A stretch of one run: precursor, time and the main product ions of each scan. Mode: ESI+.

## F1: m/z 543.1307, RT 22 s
<pre>
81.0930 | 2
143.0185 | 4
145.0349 | 4
147.0501 | 5
155.0187 | 5
157.0349 | 3
161.0301 | 4
173.0296 | 10
175.0443 | 5
185.0293 | 12
187.0449 | 4
191.0390 | 3
195.9031 | 3
215.0396 | 5
219.0351 | 13
227.0394 | 4
245.0506 | 48
257.0520 | 4
261.0458 | 35
263.0629 | 3
273.0464 | 6
279.0575 | 4
291.0562 | 5
305.0702 | 5
321.0672 | 6
363.0760 | 6
381.0793 | 8
543.1322 | 100
</pre>

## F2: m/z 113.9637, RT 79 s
<pre>
90.9477 | 100
108.9583 | 21
113.9637 | 39
</pre>

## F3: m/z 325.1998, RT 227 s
<pre>
81.0700 | 31
83.0493 | 40
86.0965 | 43
91.0543 | 40
93.0699 | 32
95.0492 | 32
95.0856 | 38
97.0650 | 27
99.0441 | 47
99.0804 | 21
105.0699 | 26
107.0855 | 38
109.0648 | 42
109.1012 | 28
111.0807 | 28
119.0856 | 33
121.0648 | 25
121.1013 | 24
123.0805 | 49
125.0962 | 44
127.1119 | 34
133.1012 | 25
135.0804 | 31
137.0961 | 29
145.1016 | 22
149.0962 | 30
151.1118 | 25
153.0905 | 19
155.1063 | 22
161.0962 | 19
165.0909 | 22
179.1068 | 25
181.0864 | 21
289.1799 | 33
307.2111 | 23
325.1993 | 100
</pre>

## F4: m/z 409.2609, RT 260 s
<pre>
81.0701 | 13
83.0493 | 20
85.0650 | 17
93.0699 | 21
95.0491 | 17
95.0856 | 19
97.0649 | 11
99.0441 | 25
105.0700 | 12
107.0856 | 22
109.0649 | 22
109.1013 | 12
111.0804 | 10
119.0856 | 15
121.0647 | 11
121.1010 | 12
123.0806 | 19
125.0961 | 26
127.1117 | 19
133.1015 | 13
135.0804 | 15
137.0962 | 15
145.1015 | 11
149.0964 | 15
151.1120 | 9
155.1065 | 11
161.0963 | 11
163.1113 | 12
165.0909 | 12
205.1220 | 15
267.1570 | 9
293.1717 | 12
335.2178 | 8
373.2363 | 10
391.2488 | 14
409.2570 | 100
</pre>

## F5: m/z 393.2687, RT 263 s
<pre>
81.0700 | 28
83.0493 | 23
93.0699 | 35
95.0492 | 32
95.0856 | 34
97.0648 | 24
99.0441 | 48
105.0699 | 28
107.0855 | 45
109.0648 | 44
109.1012 | 23
111.0804 | 25
119.0857 | 34
121.0648 | 20
121.1010 | 33
123.0804 | 39
125.0961 | 51
127.1117 | 40
133.1011 | 30
135.0804 | 34
137.0961 | 20
139.0755 | 21
145.1010 | 34
147.1167 | 26
149.0961 | 38
155.1065 | 24
159.1169 | 26
161.0963 | 23
163.1116 | 33
189.1270 | 22
205.1224 | 40
223.1323 | 26
233.1148 | 35
357.2429 | 20
375.2560 | 28
393.2641 | 100
</pre>

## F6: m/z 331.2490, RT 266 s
<pre>
81.0700 | 36
93.0699 | 34
95.0489 | 36
95.0857 | 36
99.0440 | 40
105.0699 | 37
107.0856 | 44
109.0650 | 32
109.1015 | 30
119.0851 | 33
121.0646 | 31
133.1015 | 36
137.0595 | 38
145.1014 | 29
147.1172 | 32
149.0960 | 36
161.0961 | 39
165.0696 | 58
167.0703 | 38
181.0647 | 47
183.0804 | 86
210.0674 | 45
211.0754 | 100
212.0835 | 32
213.0906 | 30
225.0912 | 47
227.0707 | 30
228.0782 | 52
238.0628 | 42
239.0712 | 31
243.1020 | 50
253.0855 | 33
256.0732 | 46
271.0967 | 56
273.0758 | 31
288.0981 | 40
</pre>

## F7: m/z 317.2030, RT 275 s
<pre>
81.0699 | 71
85.0646 | 41
91.0540 | 53
93.0698 | 99
95.0489 | 40
95.0853 | 89
99.0440 | 44
105.0697 | 89
107.0854 | 100
109.0644 | 52
109.1010 | 58
111.0804 | 51
119.0857 | 80
121.0645 | 47
121.1012 | 69
123.0800 | 51
125.0961 | 45
131.0854 | 65
133.1010 | 74
135.0800 | 49
135.1165 | 40
145.1007 | 65
147.1171 | 88
149.0957 | 61
151.1120 | 74
157.1009 | 50
159.1167 | 87
161.0956 | 42
163.1113 | 64
171.1165 | 59
173.1323 | 76
175.1115 | 45
189.1275 | 69
259.1670 | 69
281.1900 | 46
299.1996 | 91
</pre>

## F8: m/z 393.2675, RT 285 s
<pre>
81.0700 | 25
85.0649 | 14
93.0698 | 28
95.0493 | 17
95.0854 | 25
97.0647 | 18
99.0441 | 34
99.0804 | 14
105.0698 | 16
107.0855 | 37
109.0648 | 31
109.1012 | 18
111.0804 | 14
119.0855 | 25
121.1011 | 23
123.0804 | 30
125.0961 | 39
127.1116 | 23
131.0854 | 14
133.1010 | 21
135.0803 | 19
137.0962 | 18
145.1011 | 22
147.1165 | 16
149.0961 | 19
151.1118 | 14
159.1169 | 14
161.0962 | 16
163.1116 | 23
165.0911 | 13
187.1115 | 17
189.1272 | 23
205.1224 | 29
223.1318 | 16
375.2554 | 14
393.2628 | 100
</pre>

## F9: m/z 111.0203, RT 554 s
<pre>
78.9990 | 2
88.0043 | 100
93.0699 | 2
97.0095 | 61
106.0148 | 4
</pre>

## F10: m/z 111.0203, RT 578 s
<pre>
83.0605 | 2
88.0043 | 100
93.0699 | 3
97.0096 | 68
106.0150 | 3
</pre>

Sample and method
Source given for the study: Homo sapiens
Mass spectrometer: Q Exactive
This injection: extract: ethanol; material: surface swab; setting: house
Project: Homechem LCMS data
Accession: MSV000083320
